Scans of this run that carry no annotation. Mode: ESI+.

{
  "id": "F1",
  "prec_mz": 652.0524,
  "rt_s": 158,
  "peak_list": [[265.270, 3], [328.225, 4], [369.040, 7], [372.277, 3], [392.007, 3], [449.001, 100], [458.463, 2], [464.494, 2], [467.386, 3], [516.020, 2], [534.564, 3], [540.113, 3], [554.261, 4], [559.576, 3], [564.742, 5], [572.078, 6], [591.794, 3], [594.504, 3], [623.080, 2], [627.192, 2], [634.323, 7], [635.405, 21], [640.778, 4]]
}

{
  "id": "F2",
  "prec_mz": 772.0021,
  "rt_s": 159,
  "peak_list": [[164.140, 8], [224.104, 7], [227.179, 17], [279.115, 6], [295.208, 7], [347.111, 7], [380.242, 11], [384.380, 7], [409.294, 6], [499.426, 7], [505.386, 24], [506.401, 8], [567.802, 8], [568.914, 14], [587.822, 8], [613.148, 7], [627.933, 11], [641.813, 14], [643.814, 7], [674.093, 100], [686.703, 10], [691.616, 9], [699.423, 7], [700.841, 15], [714.336, 20], [715.039, 7], [719.342, 8], [727.573, 34], [728.210, 7], [734.090, 10], [737.176, 16], [747.975, 18], [750.876, 14], [754.444, 87], [755.276, 90], [760.513, 13]]
}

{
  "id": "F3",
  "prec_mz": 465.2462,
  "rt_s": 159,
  "peak_list": [[382.228, 2], [406.950, 2], [409.142, 7], [421.211, 4], [448.474, 26], [456.700, 100], [457.413, 26]]
}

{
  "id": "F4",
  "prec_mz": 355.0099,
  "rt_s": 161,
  "peak_list": [[103.053, 5], [176.204, 2], [253.133, 2], [261.046, 100], [262.155, 5], [281.277, 2], [293.908, 2], [309.138, 4], [310.161, 3], [311.266, 6], [319.221, 3], [337.264, 24], [338.221, 3], [346.419, 15]]
}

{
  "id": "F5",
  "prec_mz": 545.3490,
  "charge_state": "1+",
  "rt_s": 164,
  "peak_list": [[191.139, 3], [191.912, 3], [195.104, 3], [289.224, 3], [313.269, 3], [323.211, 5], [337.340, 3], [351.230, 3], [363.259, 3], [373.003, 3], [411.026, 24], [436.004, 4], [439.445, 3], [441.399, 7], [455.719, 4], [457.374, 5], [473.103, 7], [483.370, 8], [487.249, 6], [499.479, 5], [500.660, 4], [501.346, 5], [509.528, 9], [510.493, 5], [514.106, 4], [515.467, 4], [517.423, 3], [523.392, 4], [526.341, 7], [527.452, 100], [528.428, 22], [533.383, 4], [534.273, 5], [536.219, 15], [536.846, 39], [538.588, 5]]
}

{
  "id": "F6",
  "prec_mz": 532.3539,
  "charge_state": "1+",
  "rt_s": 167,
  "peak_list": [[319.110, 15], [375.172, 100], [376.176, 11], [431.234, 28], [432.238, 4], [487.297, 4]]
}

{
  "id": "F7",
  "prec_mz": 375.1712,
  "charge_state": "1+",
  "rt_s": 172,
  "peak_list": [[263.047, 45], [319.109, 100], [375.172, 58]]
}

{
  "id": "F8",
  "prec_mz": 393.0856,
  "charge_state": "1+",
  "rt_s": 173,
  "peak_list": [[141.070, 3], [151.016, 5], [163.016, 10], [175.016, 6], [227.047, 3], [239.047, 6], [337.024, 100], [393.087, 46]]
}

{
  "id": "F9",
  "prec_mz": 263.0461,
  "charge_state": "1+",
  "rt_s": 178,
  "peak_list": [[113.038, 8], [123.057, 5], [127.084, 8], [128.088, 8], [135.115, 4], [137.127, 4], [144.055, 4], [147.107, 6], [148.915, 11], [150.983, 4], [156.993, 9], [159.077, 3], [161.042, 5], [169.106, 3], [175.115, 5], [185.195, 5], [187.186, 5], [189.157, 5], [191.143, 4], [199.113, 6], [200.909, 4], [203.181, 6], [204.095, 6], [205.141, 10], [207.107, 9], [216.138, 3], [217.197, 32], [218.151, 5], [219.099, 4], [220.108, 3], [221.174, 12], [227.139, 7], [235.151, 18], [244.176, 16], [245.152, 100], [246.069, 12]]
}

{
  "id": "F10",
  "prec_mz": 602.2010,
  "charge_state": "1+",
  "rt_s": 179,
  "peak_list": [[136.008, 6], [215.087, 11], [236.155, 8], [268.010, 69], [303.298, 3], [313.304, 2], [347.361, 3], [367.216, 15], [391.279, 3], [407.313, 15], [408.305, 15], [435.337, 4], [479.259, 3], [487.358, 6], [497.056, 2], [504.277, 2], [505.537, 2], [522.465, 3], [535.688, 2], [540.961, 3], [542.347, 2], [544.542, 3], [546.365, 2], [556.276, 6], [557.440, 3], [558.352, 3], [566.610, 7], [567.384, 65], [575.685, 9], [584.546, 54], [585.381, 100], [590.174, 2], [590.791, 3], [593.826, 5]]
}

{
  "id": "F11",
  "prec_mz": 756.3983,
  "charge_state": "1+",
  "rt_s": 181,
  "peak_list": [[268.071, 100], [269.064, 73], [270.152, 28], [351.338, 6], [488.443, 5], [491.360, 5], [508.543, 5], [545.351, 6], [607.736, 6], [615.787, 8], [619.723, 8], [632.369, 16], [638.473, 6], [644.928, 5], [655.442, 5], [682.103, 12], [685.225, 5], [686.010, 8], [689.566, 8], [694.131, 10], [696.488, 8], [703.671, 6], [712.641, 9], [713.633, 6], [720.467, 8], [721.393, 37], [723.240, 7], [729.573, 7], [733.158, 11], [734.245, 11], [738.593, 80], [739.554, 74], [740.608, 5], [743.660, 8], [745.136, 7], [747.616, 5]]
}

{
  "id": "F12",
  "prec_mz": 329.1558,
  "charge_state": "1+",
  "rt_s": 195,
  "peak_list": [[94.999, 3], [122.987, 16], [136.991, 28], [138.021, 3], [139.078, 3], [152.012, 3], [165.014, 2], [181.083, 21], [183.034, 16], [195.091, 31], [197.056, 32], [237.121, 5], [239.169, 4], [247.087, 6], [251.076, 2], [253.050, 3], [255.140, 100], [269.177, 6], [311.282, 3]]
}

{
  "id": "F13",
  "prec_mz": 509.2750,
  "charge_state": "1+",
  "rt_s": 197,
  "peak_list": [[345.011, 100], [427.025, 49], [435.412, 4], [449.264, 11], [453.290, 92], [454.307, 11], [491.445, 4]]
}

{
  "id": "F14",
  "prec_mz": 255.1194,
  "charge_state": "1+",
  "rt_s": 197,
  "peak_list": [[122.977, 30], [136.981, 20], [138.011, 2], [172.964, 19], [181.050, 52], [186.960, 32], [195.119, 100], [196.098, 2], [197.138, 4], [222.145, 3], [223.149, 3], [237.132, 8]]
}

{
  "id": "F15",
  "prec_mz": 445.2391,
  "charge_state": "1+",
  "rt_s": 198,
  "peak_list": [[123.010, 6], [136.956, 16], [139.001, 2], [139.982, 2], [179.096, 2], [180.978, 34], [183.056, 4], [194.998, 78], [197.000, 10], [235.096, 4], [237.091, 4], [239.121, 18], [253.074, 54], [255.154, 7], [267.088, 2], [269.017, 5], [281.054, 4], [293.157, 3], [295.145, 3], [297.194, 10], [307.186, 4], [311.132, 44], [313.147, 19], [325.141, 2], [348.993, 2], [353.255, 5], [362.964, 57], [364.020, 3], [367.297, 2], [371.176, 100], [385.216, 9], [429.124, 13]]
}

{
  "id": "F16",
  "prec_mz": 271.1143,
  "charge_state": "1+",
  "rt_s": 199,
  "peak_list": [[82.946, 4], [123.026, 11], [125.000, 10], [136.981, 25], [139.013, 13], [179.104, 2], [180.975, 5], [183.062, 5], [186.918, 9], [188.960, 28], [197.006, 100], [225.185, 2], [239.072, 5], [253.169, 4]]
}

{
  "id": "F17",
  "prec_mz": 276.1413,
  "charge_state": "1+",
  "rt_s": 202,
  "peak_list": [[96.024, 1], [128.953, 17], [151.011, 2], [164.921, 32], [186.217, 2], [222.884, 2], [254.773, 2], [276.142, 100]]
}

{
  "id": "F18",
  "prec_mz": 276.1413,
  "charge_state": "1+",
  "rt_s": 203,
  "peak_list": [[76.059, 3], [100.041, 3], [111.130, 2], [128.971, 3], [135.158, 3], [147.108, 22], [152.994, 2], [155.119, 12], [163.111, 5], [164.931, 12], [173.204, 2], [183.039, 5], [191.012, 2], [193.085, 3], [193.871, 5], [201.048, 9], [208.174, 4], [218.132, 5], [231.171, 17], [232.135, 11], [234.081, 4], [235.106, 14], [241.174, 23], [244.093, 9], [258.118, 43], [259.120, 100]]
}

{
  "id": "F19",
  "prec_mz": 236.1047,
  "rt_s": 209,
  "peak_list": [[97.088, 7], [138.127, 1], [150.032, 1], [177.055, 1], [178.063, 11], [218.119, 4], [219.102, 17], [236.105, 100]]
}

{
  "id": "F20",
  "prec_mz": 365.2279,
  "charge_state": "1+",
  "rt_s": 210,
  "peak_list": [[98.863, 22], [140.968, 19], [161.803, 22], [169.152, 19], [185.042, 42], [203.052, 100], [204.034, 19], [226.046, 45], [261.777, 18], [284.870, 79], [307.284, 20]]
}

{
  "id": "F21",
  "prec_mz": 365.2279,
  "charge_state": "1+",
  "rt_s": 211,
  "peak_list": [[97.065, 24], [108.898, 7], [115.070, 10], [122.985, 11], [156.065, 13], [185.065, 58], [191.246, 21], [194.074, 27], [194.995, 18], [203.019, 68], [204.085, 16], [212.244, 8], [212.914, 10], [225.218, 10], [226.044, 71], [247.067, 23], [248.156, 54], [251.908, 9], [259.274, 10], [269.137, 24], [274.176, 18], [275.087, 25], [277.031, 14], [287.144, 8], [289.058, 11], [294.237, 7], [305.154, 12], [307.368, 38], [308.208, 16], [320.003, 12], [321.112, 15], [322.135, 7], [335.041, 9], [343.247, 25], [347.381, 100], [357.213, 12]]
}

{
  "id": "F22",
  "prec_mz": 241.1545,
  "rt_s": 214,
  "peak_list": [[85.029, 2], [99.060, 3], [120.980, 4], [125.145, 3], [127.092, 2], [135.090, 5], [139.110, 4], [139.912, 2], [149.005, 2], [153.069, 4], [163.103, 5], [182.071, 2], [183.012, 6], [197.220, 3], [198.950, 23], [205.219, 19], [206.244, 5], [209.073, 3], [213.151, 3], [223.110, 100], [223.916, 14]]
}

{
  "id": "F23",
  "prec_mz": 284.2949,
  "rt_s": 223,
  "peak_list": [[89.019, 13], [90.075, 3], [99.038, 3], [129.099, 3], [129.967, 3], [133.011, 9], [134.019, 17], [135.044, 3], [136.078, 6], [138.103, 3], [140.170, 6], [151.985, 10], [153.039, 3], [172.218, 2], [176.927, 15], [178.162, 19], [178.905, 2], [180.986, 6], [188.215, 2], [195.080, 2], [196.159, 4], [197.130, 3], [221.064, 3], [222.207, 5], [223.053, 2], [225.153, 6], [227.075, 4], [229.166, 3], [239.142, 100], [240.218, 8], [243.052, 2], [252.207, 9], [266.208, 28], [267.211, 61], [268.250, 5], [284.296, 8]]
}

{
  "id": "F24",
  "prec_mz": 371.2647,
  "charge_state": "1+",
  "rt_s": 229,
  "peak_list": [[89.030, 6], [133.006, 15], [171.076, 100], [177.063, 16], [221.093, 4], [265.161, 4], [283.247, 7], [327.252, 5], [336.215, 2], [353.266, 5], [354.295, 2], [362.679, 3]]
}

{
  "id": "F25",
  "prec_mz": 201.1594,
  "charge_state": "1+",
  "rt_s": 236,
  "peak_list": [[58.082, 9], [74.017, 100], [99.072, 5], [100.078, 5], [101.993, 15], [112.071, 4], [123.022, 11], [128.075, 3], [138.058, 73], [145.028, 6], [152.957, 3], [155.094, 6], [156.057, 44], [159.981, 12], [168.164, 28], [171.100, 26], [173.146, 12], [183.088, 32], [184.106, 16]]
}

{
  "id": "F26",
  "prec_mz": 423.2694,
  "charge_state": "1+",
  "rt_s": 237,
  "peak_list": [[164.854, 8], [178.188, 7], [187.177, 9], [207.115, 7], [210.076, 14], [213.126, 11], [217.096, 10], [236.162, 13], [239.118, 13], [244.134, 7], [250.927, 12], [279.242, 8], [287.245, 7], [289.119, 11], [293.212, 14], [295.240, 10], [305.250, 12], [307.044, 21], [323.350, 13], [329.274, 12], [332.087, 7], [335.245, 18], [342.281, 8], [347.318, 33], [349.205, 25], [360.334, 10], [361.371, 17], [363.312, 35], [365.272, 46], [368.005, 8], [375.284, 9], [387.257, 10], [391.290, 8], [405.371, 100], [406.235, 42], [414.891, 55]]
}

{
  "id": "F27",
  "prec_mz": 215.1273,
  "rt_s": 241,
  "peak_list": [[58.059, 5], [74.107, 40], [82.053, 10], [94.979, 4], [96.984, 100], [99.000, 29], [109.114, 4], [111.048, 3], [112.058, 3], [113.092, 4], [115.136, 5], [116.068, 4], [121.022, 21], [122.985, 35], [125.036, 3], [133.085, 3], [137.101, 6], [138.058, 23], [139.094, 4], [141.070, 2], [153.132, 3], [155.027, 36], [156.101, 18], [157.094, 10], [159.077, 4], [169.134, 4], [171.085, 3], [179.031, 4], [180.197, 5], [181.123, 9], [185.231, 6], [187.056, 3], [197.196, 23], [198.178, 13]]
}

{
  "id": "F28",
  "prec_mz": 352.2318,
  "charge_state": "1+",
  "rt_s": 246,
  "peak_list": [[95.046, 4], [96.985, 46], [99.069, 24], [101.028, 22], [111.058, 14], [112.986, 47], [115.068, 8], [121.037, 6], [123.071, 15], [125.049, 8], [131.042, 8], [139.064, 5], [141.173, 10], [161.036, 4], [171.117, 12], [179.164, 6], [197.139, 4], [215.082, 4], [231.223, 4], [255.191, 11], [265.202, 6], [271.169, 3], [278.269, 16], [279.240, 3], [289.097, 100], [290.966, 4], [292.269, 4], [293.258, 3], [295.230, 15], [306.297, 6], [316.229, 3], [320.055, 4], [334.238, 97], [335.273, 10], [342.939, 4], [343.891, 11]]
}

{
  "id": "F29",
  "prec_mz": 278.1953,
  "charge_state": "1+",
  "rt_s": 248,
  "peak_list": [[97.093, 5], [109.101, 4], [115.043, 5], [123.059, 3], [125.107, 2], [134.082, 2], [137.063, 4], [174.208, 18], [181.182, 14], [192.152, 31], [194.231, 3], [196.892, 2], [215.059, 100], [218.265, 8], [220.187, 7], [221.156, 7], [222.079, 2], [233.114, 5], [236.213, 3], [243.104, 10], [246.215, 2], [260.193, 30], [261.226, 31]]
}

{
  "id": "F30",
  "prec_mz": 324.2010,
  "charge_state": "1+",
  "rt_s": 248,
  "peak_list": [[98.090, 9], [140.086, 8], [140.143, 100], [141.147, 17], [141.835, 9], [169.095, 9], [185.199, 9], [202.810, 9], [266.105, 11], [267.122, 35], [276.108, 10], [288.357, 9], [305.222, 13], [306.227, 9]]
}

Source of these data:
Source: Homo sapiens
Mass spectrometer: LTQ Orbitrap Velos
Study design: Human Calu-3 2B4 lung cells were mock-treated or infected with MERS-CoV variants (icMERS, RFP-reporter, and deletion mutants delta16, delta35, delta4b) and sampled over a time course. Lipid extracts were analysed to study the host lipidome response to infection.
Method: lipidomics, positive mode
Material: Calu-3 2B4 cells
Treatment: mock infection
Time: 24 hours
Data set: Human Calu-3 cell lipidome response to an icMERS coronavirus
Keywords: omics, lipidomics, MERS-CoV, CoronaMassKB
